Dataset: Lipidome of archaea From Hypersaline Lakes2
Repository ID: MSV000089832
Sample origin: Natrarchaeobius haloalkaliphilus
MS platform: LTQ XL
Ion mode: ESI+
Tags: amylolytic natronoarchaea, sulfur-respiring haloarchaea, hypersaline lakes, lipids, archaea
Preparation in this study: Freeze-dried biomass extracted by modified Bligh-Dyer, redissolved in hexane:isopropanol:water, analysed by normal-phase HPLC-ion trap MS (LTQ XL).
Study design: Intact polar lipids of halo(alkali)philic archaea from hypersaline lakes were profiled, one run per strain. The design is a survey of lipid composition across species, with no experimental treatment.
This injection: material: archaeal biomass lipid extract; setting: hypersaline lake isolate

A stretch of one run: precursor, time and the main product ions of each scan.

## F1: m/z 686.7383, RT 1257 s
385.2880, 4;
415.4893, 6;
667.5341, 100;
668.5407, 39;
669.5421, 10

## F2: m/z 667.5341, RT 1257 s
177.1550, 33;
221.1453, 27;
265.2763, 30;
309.2164, 27;
341.3825, 62;
353.2834, 15;
385.2668, 68;
386.3549, 13;
415.2643, 100;
416.3976, 12;
579.4707, 50;
580.5660, 15;
623.5024, 30;
624.5816, 18

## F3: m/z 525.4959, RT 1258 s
133.1040, 36;
177.2249, 41;
221.1826, 22;
243.1776, 49;
265.2009, 21;
287.2927, 40;
309.2820, 14;
327.2704, 11;
353.1974, 12;
371.4053, 100;
372.2510, 15;
437.5095, 32;
438.5196, 10;
481.3410, 33

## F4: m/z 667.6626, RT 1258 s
177.1765, 39;
221.1210, 32;
265.2101, 25;
309.2743, 35;
341.3455, 52;
353.4124, 18;
385.2820, 73;
386.2679, 15;
415.3068, 100;
416.4409, 17;
579.4957, 42;
623.5220, 37;
624.6800, 13;
649.4318, 17

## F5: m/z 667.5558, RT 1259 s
177.2133, 36;
221.1677, 22;
265.3127, 24;
309.1834, 27;
341.2692, 53;
353.4077, 16;
385.2799, 69;
386.2774, 13;
415.3880, 100;
416.4247, 15;
447.4154, 12;
579.5102, 41;
580.5930, 13;
623.4767, 38

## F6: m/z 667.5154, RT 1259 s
177.0877, 32;
221.2216, 30;
265.2071, 27;
309.2894, 23;
341.3041, 52;
353.2926, 15;
385.3546, 74;
386.3628, 14;
397.2728, 12;
415.3784, 100;
416.4137, 17;
579.5428, 42;
623.5176, 36;
624.6542, 12

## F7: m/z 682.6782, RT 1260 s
177.1844, 3;
415.3722, 8;
665.4879, 100;
666.7434, 40;
667.6639, 56

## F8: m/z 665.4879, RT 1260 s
177.1907, 35;
221.1953, 30;
265.1786, 43;
309.2803, 27;
327.2104, 13;
339.3806, 36;
383.3096, 57;
397.2466, 21;
415.4462, 100;
416.3534, 14;
577.4827, 47;
607.4181, 19;
608.5172, 24;
621.5692, 38

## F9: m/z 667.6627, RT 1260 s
177.1446, 37;
221.2428, 26;
265.2221, 30;
309.2557, 29;
341.3284, 50;
342.3919, 13;
353.2616, 15;
385.2349, 75;
415.3159, 100;
416.3730, 17;
579.4438, 40;
580.6104, 13;
623.5417, 36;
649.4260, 14

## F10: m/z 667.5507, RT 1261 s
177.1847, 36;
221.2148, 26;
265.2385, 27;
309.2394, 31;
327.2755, 12;
341.2935, 52;
342.3360, 10;
353.3327, 15;
385.3195, 66;
415.2970, 100;
416.3579, 16;
579.5632, 40;
580.5333, 12;
623.4601, 36

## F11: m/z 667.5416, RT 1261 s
177.1759, 31;
265.1729, 19;
327.3184, 13;
341.2427, 52;
342.3963, 11;
353.3034, 16;
385.3154, 61;
415.3289, 100;
416.3495, 18;
535.4711, 11;
579.5329, 39;
580.6168, 14;
623.4979, 37;
624.5061, 10

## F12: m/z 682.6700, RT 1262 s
415.3136, 7;
665.4821, 100;
666.5475, 35;
667.5352, 24

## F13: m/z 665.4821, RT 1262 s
221.2740, 25;
265.1305, 22;
309.3568, 28;
327.2373, 18;
339.2643, 42;
353.2907, 15;
383.3018, 55;
415.2643, 100;
416.3075, 13;
559.5435, 14;
577.5246, 43;
578.6945, 15;
608.5206, 18;
621.5648, 31

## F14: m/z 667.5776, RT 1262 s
177.1906, 40;
221.2015, 29;
265.2169, 34;
309.2114, 28;
341.3051, 53;
353.2304, 17;
385.2817, 64;
386.3838, 13;
397.3198, 14;
415.3695, 100;
416.4534, 14;
579.4804, 42;
623.6136, 33;
649.4634, 16

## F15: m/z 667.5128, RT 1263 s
177.1515, 36;
221.2661, 30;
265.1844, 28;
309.2574, 29;
327.3032, 13;
341.2884, 50;
353.2928, 20;
385.3120, 67;
397.3557, 12;
415.4000, 100;
416.4245, 17;
579.5321, 37;
623.5689, 30;
624.6839, 10

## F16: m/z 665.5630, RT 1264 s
177.1781, 33;
221.1839, 20;
265.2039, 19;
295.3083, 12;
309.2729, 20;
339.3058, 32;
353.3461, 15;
371.3485, 11;
383.3362, 38;
384.3624, 10;
415.3706, 100;
416.4665, 12;
577.4958, 33;
621.5088, 25

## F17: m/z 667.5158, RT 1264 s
177.1363, 44;
221.1993, 32;
265.2302, 30;
309.2646, 35;
341.3217, 61;
353.2093, 18;
385.3296, 85;
415.3396, 100;
416.3509, 22;
535.5819, 14;
579.5285, 59;
580.5124, 16;
623.4857, 44;
624.5922, 15

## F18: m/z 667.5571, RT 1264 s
177.1361, 37;
221.2084, 27;
265.1148, 31;
309.2700, 28;
327.3076, 13;
341.3258, 39;
353.3502, 18;
384.7644, 13;
385.4062, 39;
415.2780, 100;
416.3477, 15;
577.5859, 14;
579.5302, 33;
623.5134, 28

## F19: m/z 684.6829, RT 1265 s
385.4120, 3;
415.3900, 8;
665.4830, 40;
666.5623, 14;
667.6224, 100;
668.6396, 36

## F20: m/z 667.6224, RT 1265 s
177.2124, 34;
221.1306, 28;
265.2681, 22;
309.2447, 20;
341.2545, 32;
353.3208, 13;
383.2990, 13;
385.3339, 44;
415.3907, 100;
416.3464, 16;
577.5532, 13;
579.5274, 30;
621.4936, 13;
623.5139, 26

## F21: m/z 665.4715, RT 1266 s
177.2275, 35;
221.1946, 27;
265.2621, 28;
295.3367, 11;
309.2463, 28;
327.3398, 10;
353.3180, 14;
383.2306, 43;
415.3569, 100;
416.3706, 13;
559.4717, 10;
577.4587, 40;
578.5673, 13;
621.5808, 35

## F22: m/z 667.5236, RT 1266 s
177.1435, 36;
221.2068, 24;
265.2225, 25;
309.2859, 26;
341.2979, 48;
342.4130, 11;
353.2137, 12;
385.3234, 67;
386.3885, 13;
415.2699, 100;
416.3755, 12;
579.5160, 40;
623.4599, 35;
624.5210, 11

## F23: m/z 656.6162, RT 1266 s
415.3497, 5;
619.4141, 11;
620.4258, 4;
637.5859, 24;
639.5011, 100;
640.5072, 32

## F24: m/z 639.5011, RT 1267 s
133.0727, 27;
177.1642, 46;
221.2284, 27;
265.2398, 31;
283.3342, 31;
309.1987, 28;
313.2671, 53;
357.2504, 71;
371.2747, 20;
415.2342, 100;
551.5034, 47;
595.4644, 35;
619.4958, 54;
620.4810, 21

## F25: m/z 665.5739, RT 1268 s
177.1952, 35;
221.2531, 18;
265.1688, 26;
309.2782, 22;
327.2842, 12;
339.2852, 36;
353.3768, 13;
371.4196, 14;
383.3042, 47;
415.3535, 100;
416.4134, 14;
577.4958, 48;
578.6893, 12;
621.5652, 44

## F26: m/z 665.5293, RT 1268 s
177.1812, 35;
221.2084, 24;
265.2481, 22;
309.2415, 22;
327.2083, 13;
339.2554, 40;
353.2491, 15;
383.2624, 37;
397.2902, 11;
415.3008, 100;
416.3330, 14;
577.5744, 37;
578.6174, 9;
621.5168, 32

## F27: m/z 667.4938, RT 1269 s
177.2118, 39;
221.2112, 28;
265.2252, 33;
297.2964, 13;
309.1534, 27;
341.2980, 62;
353.2685, 12;
385.3055, 54;
415.2926, 100;
416.2889, 27;
535.5723, 11;
579.4710, 53;
623.5327, 47;
624.6540, 14

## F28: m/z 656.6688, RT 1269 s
313.3340, 3;
357.2580, 4;
415.4237, 7;
619.3743, 5;
637.5892, 14;
638.9152, 12;
639.5754, 100;
640.4839, 38

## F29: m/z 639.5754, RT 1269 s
221.1400, 28;
265.2908, 32;
309.1841, 24;
313.2809, 55;
314.3092, 12;
327.3195, 12;
353.3422, 16;
357.2601, 60;
358.4202, 15;
415.3407, 100;
416.3043, 13;
551.6271, 39;
595.4510, 36;
619.4367, 26

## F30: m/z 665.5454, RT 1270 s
133.1445, 12;
177.1546, 43;
221.2123, 25;
265.2160, 30;
295.3497, 13;
309.2811, 22;
339.3583, 46;
353.3246, 16;
383.2404, 47;
415.3778, 100;
416.3324, 15;
577.4659, 32;
621.5462, 39;
622.5905, 12

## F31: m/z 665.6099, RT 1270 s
177.1435, 35;
221.1840, 26;
265.1722, 20;
309.3242, 26;
327.3085, 11;
339.3085, 39;
353.3381, 15;
383.2232, 34;
415.3129, 100;
416.2854, 12;
577.5531, 38;
578.5469, 11;
621.5331, 30;
622.4373, 12

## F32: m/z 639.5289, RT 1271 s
177.1245, 35;
221.2100, 18;
265.1999, 29;
309.2739, 30;
313.2449, 53;
353.2147, 16;
357.3597, 49;
371.3842, 13;
415.2311, 100;
416.2699, 12;
551.5633, 44;
595.4933, 37;
596.5978, 11;
619.4322, 14

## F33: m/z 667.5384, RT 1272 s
177.1613, 42;
221.1787, 25;
265.1532, 32;
309.3510, 31;
341.2381, 55;
385.2524, 71;
386.4281, 15;
397.3938, 14;
415.3383, 100;
416.2927, 21;
579.5879, 48;
580.6442, 14;
623.5148, 39;
624.4330, 13

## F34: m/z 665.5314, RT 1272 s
177.2149, 25;
221.0975, 21;
265.2537, 23;
309.2548, 21;
327.3464, 8;
339.2670, 35;
353.2240, 15;
371.3120, 10;
383.2948, 34;
415.3074, 100;
416.4122, 13;
577.5696, 29;
621.4276, 28;
622.5335, 8

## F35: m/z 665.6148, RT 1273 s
177.2154, 39;
221.1502, 34;
265.2556, 27;
309.3524, 27;
327.2520, 11;
339.2088, 32;
353.0613, 12;
371.3024, 11;
383.2809, 40;
415.3183, 100;
416.3986, 16;
577.5778, 45;
578.6024, 10;
621.4537, 32

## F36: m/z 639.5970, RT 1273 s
133.0825, 27;
177.2216, 37;
221.2026, 28;
265.2652, 27;
309.1795, 26;
313.2729, 52;
353.3139, 16;
357.2944, 67;
358.2801, 14;
415.3390, 100;
416.4705, 12;
551.4709, 47;
595.4398, 34;
596.6212, 14

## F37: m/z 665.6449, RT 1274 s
177.0986, 13;
221.1400, 9;
265.3024, 9;
309.2595, 11;
339.3056, 16;
383.2338, 18;
415.4550, 37;
551.4055, 18;
552.4875, 9;
577.5097, 15;
607.4284, 100;
608.5242, 46;
609.4944, 10;
621.4516, 11

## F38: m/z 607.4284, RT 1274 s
495.3707, 16;
496.4109, 5;
551.3194, 100;
552.3619, 35

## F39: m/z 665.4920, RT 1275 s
177.2262, 32;
221.2271, 22;
265.1425, 23;
309.3502, 25;
327.2920, 10;
339.2866, 32;
353.3489, 17;
383.2800, 41;
397.2870, 10;
415.2815, 100;
416.3646, 13;
577.6131, 39;
621.5032, 34;
622.4791, 10

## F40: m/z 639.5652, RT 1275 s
177.2220, 36;
221.1142, 26;
265.1379, 34;
309.3164, 23;
313.2302, 54;
327.2421, 14;
353.3014, 15;
357.3159, 59;
358.3690, 10;
415.3293, 100;
416.4339, 15;
551.5413, 38;
595.4966, 32;
596.4493, 10

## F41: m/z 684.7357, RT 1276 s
383.3445, 3;
415.3300, 7;
665.5292, 100;
666.5732, 43;
667.6097, 29;
668.6133, 8

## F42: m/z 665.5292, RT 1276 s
177.1284, 35;
221.1789, 28;
265.1860, 28;
309.2791, 26;
327.2943, 14;
339.2830, 41;
353.2981, 15;
371.4536, 13;
383.2719, 47;
384.3786, 10;
415.3577, 100;
416.3361, 15;
577.5284, 40;
621.6900, 37

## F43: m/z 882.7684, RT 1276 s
385.3912, 100;
407.0237, 7;
579.7652, 17;
580.7563, 8;
834.7027, 8;
844.7034, 6;
845.9260, 12;
846.7488, 6;
847.8239, 10;
862.7309, 18;
863.6638, 22;
864.5452, 25;
865.4689, 29;
880.7343, 24

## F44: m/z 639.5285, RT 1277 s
177.1699, 38;
221.2447, 22;
265.2446, 25;
269.2760, 12;
309.1772, 26;
313.3238, 55;
353.2887, 13;
357.2077, 56;
358.3729, 12;
415.4198, 100;
416.4105, 16;
551.5403, 42;
552.5590, 12;
595.5516, 34

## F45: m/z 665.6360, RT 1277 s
177.1341, 28;
221.2469, 25;
265.2550, 25;
309.2536, 27;
327.3406, 11;
339.2692, 39;
353.2894, 12;
383.2890, 43;
415.3537, 100;
416.3723, 14;
559.4079, 11;
577.5246, 39;
578.5562, 12;
621.5084, 40

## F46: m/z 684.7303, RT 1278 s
415.3765, 6;
665.4984, 100;
666.5347, 39;
667.5471, 28;
668.6053, 8

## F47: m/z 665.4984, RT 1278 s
221.0795, 24;
265.2873, 27;
309.3109, 16;
339.2634, 37;
353.3417, 15;
371.3423, 9;
383.2994, 43;
384.3221, 11;
415.4066, 100;
416.3958, 15;
577.5101, 37;
578.4446, 11;
621.5569, 32;
622.6371, 14

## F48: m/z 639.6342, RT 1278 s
177.1055, 39;
221.1517, 23;
265.2864, 26;
309.2699, 26;
313.3164, 57;
353.2301, 20;
357.2084, 64;
358.3644, 13;
397.3711, 11;
415.2921, 100;
416.4014, 21;
551.4457, 40;
552.5563, 13;
595.4498, 35

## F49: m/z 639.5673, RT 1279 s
177.1440, 40;
221.2130, 29;
265.2152, 35;
309.2108, 29;
313.2989, 62;
353.3701, 18;
357.2872, 82;
358.3394, 12;
415.3941, 100;
416.3893, 22;
533.3568, 12;
551.5382, 51;
595.5607, 43;
596.6133, 13

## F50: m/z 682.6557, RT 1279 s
415.3092, 6;
663.6048, 5;
664.9458, 11;
665.5477, 100;
666.4760, 39

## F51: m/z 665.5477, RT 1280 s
177.1687, 37;
221.2576, 24;
265.1441, 27;
309.3083, 25;
327.2963, 11;
339.3196, 44;
353.2831, 16;
383.2469, 43;
397.3073, 10;
415.3416, 100;
416.3474, 17;
577.5556, 35;
621.5198, 33;
622.6474, 11

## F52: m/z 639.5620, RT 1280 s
133.1306, 30;
177.0995, 43;
221.2788, 26;
265.2450, 29;
309.2256, 24;
313.3032, 59;
353.2805, 14;
357.2348, 67;
358.2471, 17;
397.3092, 12;
415.3482, 100;
416.3694, 17;
551.4910, 45;
595.4980, 44

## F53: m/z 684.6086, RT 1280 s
415.3105, 6;
665.4766, 100;
666.5382, 42;
667.5693, 31;
668.6248, 9

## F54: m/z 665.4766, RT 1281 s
177.1386, 39;
221.1678, 20;
265.2448, 22;
309.2667, 22;
327.2273, 10;
339.2633, 36;
353.2759, 14;
383.3181, 44;
397.3523, 14;
415.3060, 100;
416.3745, 13;
577.5226, 32;
578.5563, 13;
621.4989, 26

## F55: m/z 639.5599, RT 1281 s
177.1459, 34;
221.1414, 25;
265.2862, 31;
309.1986, 30;
313.3893, 52;
327.3658, 10;
353.2736, 15;
357.2254, 63;
358.2876, 12;
397.3979, 11;
415.3239, 100;
416.4145, 14;
551.4320, 42;
595.4976, 39

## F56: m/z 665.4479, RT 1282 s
133.1066, 12;
177.2311, 30;
221.1797, 19;
265.2430, 20;
309.2144, 19;
339.3214, 32;
371.3239, 9;
383.2871, 32;
415.3443, 100;
416.4167, 10;
577.5385, 31;
608.5028, 10;
621.4596, 25;
622.6301, 9

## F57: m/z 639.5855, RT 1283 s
133.1512, 20;
221.0415, 23;
265.2769, 31;
309.2511, 27;
313.2496, 55;
353.2352, 14;
357.2880, 64;
358.3963, 15;
397.3674, 11;
415.3789, 100;
416.3889, 15;
551.5402, 42;
595.5229, 31;
596.6296, 11

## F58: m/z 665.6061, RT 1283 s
177.2125, 31;
221.2213, 23;
265.1852, 24;
309.2905, 27;
327.2962, 12;
339.3996, 36;
353.2932, 16;
371.4228, 8;
383.2716, 46;
415.2338, 100;
416.3546, 15;
533.4815, 10;
577.5233, 31;
621.5881, 33

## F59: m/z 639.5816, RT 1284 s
133.1448, 30;
177.1931, 42;
221.2579, 29;
265.1910, 31;
309.3335, 26;
313.3368, 60;
353.3268, 16;
357.2841, 80;
358.2801, 12;
371.3083, 13;
415.3340, 100;
416.3106, 20;
551.5576, 50;
595.5613, 43

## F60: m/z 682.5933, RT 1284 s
415.4532, 8;
663.5856, 19;
664.7553, 16;
665.5835, 100;
666.5137, 41

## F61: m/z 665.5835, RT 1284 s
177.2091, 28;
221.2393, 17;
265.2057, 18;
309.2589, 19;
327.2106, 12;
339.3236, 25;
371.3365, 11;
383.2841, 28;
415.2836, 100;
416.3416, 17;
577.4863, 25;
607.5643, 15;
608.5374, 15;
621.5753, 25

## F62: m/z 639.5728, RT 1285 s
177.0862, 35;
221.2198, 25;
265.2342, 22;
309.2559, 28;
313.3116, 49;
314.3702, 11;
353.3308, 12;
357.2745, 62;
358.2862, 11;
415.3498, 100;
416.3521, 17;
551.4426, 38;
552.4903, 12;
595.4896, 35

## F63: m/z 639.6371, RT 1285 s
133.1300, 24;
177.1831, 38;
221.0843, 27;
265.2888, 27;
309.2179, 26;
313.3079, 60;
353.2725, 17;
357.3000, 73;
384.3781, 20;
415.3169, 100;
416.4165, 20;
551.4900, 45;
595.5078, 40;
621.4583, 22

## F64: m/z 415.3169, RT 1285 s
131.1217, 15;
177.1038, 100;
221.2689, 54;
222.1235, 11;
265.1806, 20;
267.0807, 5;
309.3512, 33;
310.2723, 6;
327.1449, 92;
328.3095, 12;
353.4190, 13;
371.3659, 48;
397.2574, 31;
415.3219, 5

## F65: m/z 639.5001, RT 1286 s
133.1267, 25;
177.1696, 41;
221.2021, 27;
265.1606, 34;
309.2770, 27;
313.2551, 52;
327.2775, 13;
353.2992, 15;
357.2792, 57;
358.3199, 12;
415.3259, 100;
416.3171, 17;
551.5233, 33;
595.4734, 43

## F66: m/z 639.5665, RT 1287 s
133.1660, 29;
177.1737, 41;
221.2240, 27;
265.2287, 34;
309.3250, 31;
313.2448, 49;
353.2562, 16;
357.2531, 78;
415.3725, 100;
416.4238, 16;
551.5908, 42;
552.6301, 16;
595.4814, 33;
596.4810, 13

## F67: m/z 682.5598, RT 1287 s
339.2349, 3;
415.3329, 8;
663.4382, 23;
664.5173, 16;
665.5385, 100;
666.5815, 40

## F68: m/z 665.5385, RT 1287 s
177.1536, 32;
221.1973, 19;
265.1857, 15;
309.2348, 21;
339.2891, 23;
353.3372, 13;
383.2883, 28;
415.3168, 100;
416.3315, 16;
577.5339, 22;
578.5818, 13;
607.4846, 21;
608.4650, 27;
621.4272, 24

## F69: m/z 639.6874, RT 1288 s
133.1165, 29;
177.1393, 39;
221.2245, 29;
265.3052, 31;
309.2217, 29;
313.2995, 54;
338.3983, 25;
357.2293, 63;
384.2210, 29;
415.3568, 100;
551.4329, 40;
595.5117, 36;
621.5219, 23;
623.5131, 16

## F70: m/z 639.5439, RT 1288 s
133.1070, 25;
177.1315, 34;
221.2371, 25;
265.2266, 30;
309.2464, 26;
313.2920, 51;
353.2610, 14;
357.3013, 65;
358.3819, 14;
415.3882, 100;
416.4272, 20;
551.5303, 44;
595.5083, 34;
596.6242, 12

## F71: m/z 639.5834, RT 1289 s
133.1095, 29;
177.1152, 34;
221.1388, 24;
265.3200, 34;
309.3636, 25;
313.2467, 56;
353.2263, 12;
357.2930, 67;
358.4392, 13;
415.2826, 100;
416.3496, 18;
551.5353, 42;
595.4476, 38;
596.4868, 15

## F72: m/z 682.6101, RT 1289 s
311.3228, 3;
415.2864, 8;
663.5100, 30;
664.4658, 17;
665.5477, 100;
666.5183, 39

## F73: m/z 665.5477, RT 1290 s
177.1372, 28;
221.0917, 22;
265.2529, 18;
309.1669, 26;
327.3213, 15;
339.2208, 24;
371.3186, 11;
383.3049, 25;
415.3785, 100;
416.3544, 17;
577.4119, 26;
607.4869, 29;
608.4690, 39;
621.5518, 24

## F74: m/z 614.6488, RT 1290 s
415.3833, 19;
595.5965, 5;
597.3956, 100;
598.4741, 32

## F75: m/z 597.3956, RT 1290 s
177.1884, 17;
221.2286, 18;
265.2735, 13;
309.3002, 14;
315.2607, 15;
327.2385, 7;
353.3240, 6;
371.4177, 9;
397.2333, 5;
415.3909, 100;
416.4203, 17;
509.5104, 18;
553.4713, 10;
577.5079, 5

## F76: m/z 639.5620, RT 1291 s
133.1658, 28;
177.1605, 34;
221.1284, 29;
265.3064, 27;
309.3664, 25;
313.3261, 55;
353.2921, 16;
357.2511, 67;
358.3716, 15;
415.2595, 100;
416.2920, 16;
551.4403, 44;
552.5635, 13;
595.5103, 40

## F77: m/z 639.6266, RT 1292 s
177.1585, 33;
221.2089, 25;
265.3049, 34;
309.3397, 29;
313.2854, 60;
353.2992, 18;
357.3199, 65;
358.3550, 12;
397.3890, 12;
415.3495, 100;
416.4102, 14;
551.5679, 44;
552.5054, 13;
595.5602, 42

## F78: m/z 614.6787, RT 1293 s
415.3366, 18;
416.3703, 3;
595.5142, 5;
597.4236, 100;
598.5213, 33

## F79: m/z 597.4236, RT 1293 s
133.1360, 19;
177.1228, 21;
221.1989, 18;
265.2939, 15;
271.1904, 8;
309.3040, 15;
315.1991, 16;
371.4249, 8;
397.3040, 8;
415.3836, 100;
416.3660, 15;
509.5040, 17;
553.5456, 13;
577.4810, 8

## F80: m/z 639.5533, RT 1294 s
177.2169, 34;
221.2221, 26;
265.1476, 30;
309.3445, 27;
313.2251, 45;
327.3214, 10;
353.3306, 12;
357.2326, 62;
415.3692, 100;
416.2709, 11;
551.5249, 40;
552.5673, 12;
595.4934, 30;
596.6080, 10

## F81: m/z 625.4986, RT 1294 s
221.1305, 24;
265.2122, 27;
299.2709, 56;
309.3222, 26;
327.3241, 12;
343.2541, 69;
353.3132, 15;
371.3684, 15;
397.3892, 12;
415.3646, 100;
416.4373, 19;
493.5243, 12;
537.4246, 49;
581.5112, 36

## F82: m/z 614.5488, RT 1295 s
415.3120, 16;
416.2613, 3;
595.4801, 5;
597.5288, 100;
598.5378, 33

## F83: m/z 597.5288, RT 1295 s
177.1525, 23;
221.2088, 21;
265.2545, 17;
271.2081, 10;
309.2468, 16;
315.2108, 18;
327.2623, 10;
353.3586, 11;
371.3564, 8;
397.3137, 6;
415.3480, 100;
416.4085, 17;
509.4079, 15;
553.5240, 16

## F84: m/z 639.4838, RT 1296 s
133.0702, 29;
177.1724, 39;
221.2318, 23;
265.2124, 31;
309.2189, 25;
313.2715, 55;
314.3404, 14;
353.2166, 14;
357.3194, 62;
415.2594, 100;
416.2964, 19;
551.5158, 43;
552.5771, 15;
595.5147, 39

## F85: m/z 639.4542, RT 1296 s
133.0930, 27;
177.1068, 45;
221.1935, 23;
265.2660, 26;
309.3599, 26;
313.2527, 48;
327.2737, 11;
353.2740, 14;
357.2292, 72;
415.3751, 100;
416.3902, 14;
551.4738, 40;
552.6533, 11;
595.5026, 32

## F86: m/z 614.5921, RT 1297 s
415.3603, 14;
595.5637, 6;
597.4164, 100;
598.5211, 32

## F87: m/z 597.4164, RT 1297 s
133.1703, 23;
177.1564, 29;
221.2324, 23;
265.1907, 18;
271.2620, 10;
309.2208, 19;
315.2434, 20;
327.2787, 10;
353.2964, 11;
371.3849, 10;
415.3654, 100;
416.4004, 15;
509.4398, 20;
553.5512, 18

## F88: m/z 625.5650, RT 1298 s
133.1217, 29;
177.1074, 42;
221.2127, 28;
265.2044, 30;
299.2811, 54;
309.1895, 22;
343.2912, 48;
371.3181, 13;
397.3292, 13;
415.3802, 100;
416.4565, 15;
537.4523, 42;
581.6385, 34;
607.4708, 13

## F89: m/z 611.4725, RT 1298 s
133.1081, 35;
177.1035, 39;
221.1784, 32;
265.2285, 26;
285.3120, 47;
309.2746, 27;
329.3022, 61;
353.3146, 13;
415.2859, 100;
416.3049, 14;
523.4249, 36;
524.6093, 12;
567.4184, 33;
568.5554, 13

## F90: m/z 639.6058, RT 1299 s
133.0895, 25;
221.2244, 29;
265.2368, 27;
309.3378, 29;
313.2633, 49;
353.3171, 12;
357.2813, 67;
358.3987, 12;
415.3115, 100;
416.2450, 15;
551.5477, 45;
552.6179, 12;
595.4921, 37;
619.5289, 14

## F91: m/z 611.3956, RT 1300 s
133.0640, 36;
177.1855, 42;
221.1835, 23;
265.1689, 28;
285.2119, 53;
309.3442, 27;
329.2437, 64;
330.3670, 13;
353.2945, 16;
415.2827, 100;
416.3066, 16;
523.4913, 41;
567.4896, 32;
568.5444, 12
